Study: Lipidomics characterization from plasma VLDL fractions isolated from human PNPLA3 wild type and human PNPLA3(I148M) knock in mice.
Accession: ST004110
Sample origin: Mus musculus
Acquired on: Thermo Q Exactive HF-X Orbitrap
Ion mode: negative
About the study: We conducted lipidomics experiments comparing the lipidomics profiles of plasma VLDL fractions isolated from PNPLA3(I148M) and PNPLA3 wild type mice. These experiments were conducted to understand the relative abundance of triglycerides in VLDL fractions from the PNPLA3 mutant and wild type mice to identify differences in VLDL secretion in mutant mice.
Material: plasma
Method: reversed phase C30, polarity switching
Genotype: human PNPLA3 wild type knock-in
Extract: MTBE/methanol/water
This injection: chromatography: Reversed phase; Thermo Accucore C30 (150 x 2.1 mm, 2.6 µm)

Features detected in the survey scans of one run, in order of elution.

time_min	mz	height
12.40	747.6123	1.9e5
12.40	541.8620	1.2e5
12.40	236.1055	1.1e5
12.40	399.1501	1.1e5
12.40	403.0931	1.1e5
12.40	372.1260	1.1e5
12.40	373.1175	9.6e4
12.40	212.9107	8.7e4
12.40	228.9053	7.8e4
12.40	436.9783	7.2e4
12.41	458.9557	2.2e5
12.41	507.2079	1.5e5
12.41	876.5250	1.4e5
12.41	555.8773	1.1e5
12.41	540.8345	1.1e5
12.41	517.0293	1.1e5
12.41	510.8659	1.0e5
12.41	507.9007	1.0e5
12.41	373.0503	8.1e4
12.41	481.4634	7.3e4
12.42	556.8710	2.9e5
12.42	808.5358	2.7e5
12.42	534.8672	1.7e5
12.42	538.8376	1.1e5
12.42	358.0852	1.1e5
12.42	558.8690	1.1e5
12.42	582.8439	8.2e4
12.42	262.9894	8.0e4
12.44	248.9446	2.8e5
12.44	522.9102	2.2e5
12.44	496.8504	1.1e5
12.44	239.0669	7.7e4
12.44	473.9397	7.1e4
12.44	294.9535	7.0e4
12.45	480.9608	1.8e5
12.45	310.9312	1.3e5
12.45	378.9188	1.1e5
12.45	526.8167	1.1e5
12.45	247.7950	9.0e4
12.45	524.8200	8.8e4
